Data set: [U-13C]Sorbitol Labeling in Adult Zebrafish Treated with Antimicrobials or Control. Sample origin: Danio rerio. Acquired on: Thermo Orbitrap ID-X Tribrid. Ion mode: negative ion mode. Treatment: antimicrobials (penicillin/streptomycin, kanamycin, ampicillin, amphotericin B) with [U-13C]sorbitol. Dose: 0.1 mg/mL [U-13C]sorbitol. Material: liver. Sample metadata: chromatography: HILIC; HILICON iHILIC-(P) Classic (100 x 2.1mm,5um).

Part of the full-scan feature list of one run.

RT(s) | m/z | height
850 | 88.988 | 3.5e3
851 | 117.020 | 5.1e3
852 | 142.020 | 3.0e4
852 | 113.000 | 3.4e3
853 | 118.993 | 5.5e3
854 | 78.959 | 5.1e4
854 | 120.038 | 1.1e4
854 | 99.008 | 4.9e3
854 | 174.952 | 3.2e4
854 | 604.071 | 4.2e3
855 | 442.018 | 1.8e4
855 | 156.950 | 5.2e3
855 | 115.040 | 4.8e3
855 | 112.052 | 4.6e3
855 | 243.011 | 4.0e3
856 | 123.902 | 9.1e4
857 | 174.969 | 4.5e3
857 | 78.959 | 5.7e4
857 | 256.949 | 4.5e3
857 | 128.036 | 3.7e3
858 | 155.002 | 8.3e4
858 | 201.027 | 4.0e3
858 | 73.030 | 3.9e3
859 | 182.989 | 9.7e4
859 | 272.926 | 4.6e3
859 | 248.975 | 3.8e3
859 | 121.031 | 3.8e3
860 | 275.017 | 5.6e3
860 | 111.009 | 3.5e3
860 | 120.039 | 1.2e4
861 | 89.025 | 8.8e4
861 | 174.952 | 2.6e4
861 | 120.038 | 9.7e3
862 | 125.900 | 3.7e4
862 | 142.020 | 2.5e4
863 | 99.007 | 6.8e3
863 | 87.009 | 3.7e3
865 | 78.958 | 7.0e3
866 | 193.024 | 4.4e3
866 | 125.900 | 3.8e4
866 | 192.023 | 3.4e4
866 | 191.025 | 8.9e3
866 | 191.023 | 8.8e3
866 | 191.026 | 7.7e3
866 | 147.947 | 3.6e3
867 | 111.009 | 5.0e4
867 | 128.036 | 3.4e3
867 | 116.935 | 3.8e3
868 | 89.025 | 8.7e4
868 | 174.952 | 2.4e4
869 | 173.009 | 3.7e3
870 | 89.025 | 9.0e4
870 | 125.900 | 3.3e4
870 | 174.966 | 6.2e3
870 | 73.030 | 6.1e3
870 | 112.052 | 5.2e3
871 | 75.009 | 4.1e3
872 | 191.014 | 4.0e3
872 | 78.959 | 6.9e4
873 | 131.082 | 6.9e3
873 | 125.900 | 3.5e4
875 | 89.025 | 9.3e4
876 | 482.962 | 3.2e4
876 | 120.038 | 1.1e4
876 | 88.041 | 5.3e3
877 | 78.959 | 7.4e4
877 | 402.995 | 8.1e3
877 | 176.935 | 4.9e3
877 | 201.027 | 3.8e3
878 | 101.025 | 4.0e3
878 | 386.033 | 7.1e3
879 | 116.072 | 4.8e3
880 | 112.052 | 4.2e3
880 | 89.025 | 9.2e4
880 | 174.952 | 2.1e4
880 | 147.030 | 3.4e3
883 | 78.959 | 4.9e4
883 | 174.952 | 1.8e4
884 | 125.900 | 4.0e4
886 | 89.025 | 9.2e4
886 | 88.041 | 5.0e3
886 | 243.011 | 4.0e3
886 | 120.038 | 1.4e4
886 | 371.538 | 1.1e4
887 | 174.952 | 2.1e4
887 | 101.025 | 4.8e3
887 | 78.959 | 4.5e4
887 | 141.013 | 3.3e3
889 | 99.007 | 5.7e3
889 | 87.009 | 4.1e3
889 | 128.036 | 3.5e3
890 | 125.900 | 3.7e4
890 | 256.961 | 5.0e3
892 | 78.959 | 4.6e4
892 | 96.970 | 2.8e4
892 | 146.101 | 3.8e3
895 | 99.008 | 3.8e3
895 | 121.031 | 5.1e3
896 | 174.948 | 4.2e3
896 | 103.040 | 2.3e4
896 | 201.027 | 5.0e3
896 | 243.011 | 3.9e3
898 | 78.959 | 4.7e4
899 | 157.124 | 3.8e3
900 | 121.031 | 4.6e3
900 | 174.970 | 3.3e3
901 | 125.900 | 4.5e4
901 | 174.952 | 2.0e4
901 | 118.993 | 1.1e4
903 | 89.025 | 1.0e5
904 | 78.959 | 4.7e4
904 | 125.900 | 4.2e4
904 | 89.025 | 1.1e5
904 | 123.902 | 1.0e5
904 | 481.977 | 4.8e3
905 | 182.989 | 1.0e5
905 | 174.952 | 1.7e4
905 | 119.037 | 1.1e4
906 | 132.868 | 5.7e3
906 | 180.031 | 3.6e3
909 | 256.949 | 3.6e3
910 | 101.025 | 5.4e3
910 | 75.009 | 3.8e3
911 | 173.105 | 1.0e5
911 | 155.002 | 8.7e4
911 | 191.020 | 4.0e4
912 | 87.009 | 4.0e3
912 | 201.027 | 3.5e3
913 | 256.961 | 4.8e3
913 | 116.935 | 4.2e3
913 | 173.423 | 3.2e3
914 | 174.952 | 1.8e4
914 | 131.082 | 4.8e3
915 | 125.900 | 4.1e4
915 | 78.959 | 3.8e4
916 | 119.037 | 1.1e4
916 | 156.950 | 5.1e3
916 | 125.900 | 4.2e4
917 | 338.989 | 1.3e4
917 | 174.991 | 4.0e3
919 | 89.024 | 1.0e5
919 | 174.952 | 1.8e4
920 | 123.902 | 9.4e4
921 | 118.993 | 1.1e4
922 | 120.038 | 1.3e4
922 | 121.031 | 4.8e3
922 | 87.009 | 4.5e3
923 | 82.041 | 3.3e3
924 | 78.959 | 4.1e4
924 | 112.052 | 3.9e3
925 | 120.038 | 1.5e4
925 | 117.020 | 4.1e3
925 | 78.959 | 3.3e4
925 | 174.952 | 2.1e4
925 | 141.013 | 3.4e3
926 | 128.036 | 3.4e3
927 | 201.027 | 4.7e3
928 | 130.087 | 1.8e4
928 | 78.959 | 3.8e4
928 | 174.968 | 4.0e3
929 | 182.989 | 1.1e5
930 | 155.002 | 8.9e4
930 | 416.866 | 3.7e3
930 | 89.025 | 1.0e5
930 | 120.038 | 1.5e4
930 | 243.011 | 6.3e3
931 | 125.900 | 4.0e4
931 | 121.031 | 6.5e3
932 | 78.959 | 3.4e4
932 | 89.024 | 1.1e5
933 | 103.040 | 2.8e4
933 | 117.019 | 9.2e3
933 | 82.041 | 5.0e3
934 | 120.038 | 1.8e4
935 | 111.020 | 4.0e3
936 | 155.002 | 9.2e4
936 | 156.991 | 1.9e4
937 | 112.052 | 5.0e3
938 | 174.952 | 1.7e4
938 | 119.037 | 1.1e4
938 | 256.902 | 5.7e3
938 | 68.996 | 4.5e4
938 | 234.923 | 3.3e3
940 | 121.031 | 5.2e3
941 | 155.002 | 9.2e4
941 | 174.952 | 1.8e4
941 | 201.027 | 3.8e3
942 | 278.943 | 5.6e3
942 | 120.038 | 1.6e4
943 | 78.959 | 5.8e4
943 | 94.981 | 3.9e4
944 | 89.025 | 1.1e5
944 | 75.009 | 6.1e3
945 | 141.020 | 1.1e4
945 | 442.017 | 5.5e3
945 | 101.025 | 3.4e3
946 | 521.983 | 1.1e4
947 | 131.036 | 3.4e3
948 | 125.900 | 3.9e4
949 | 243.011 | 3.6e3
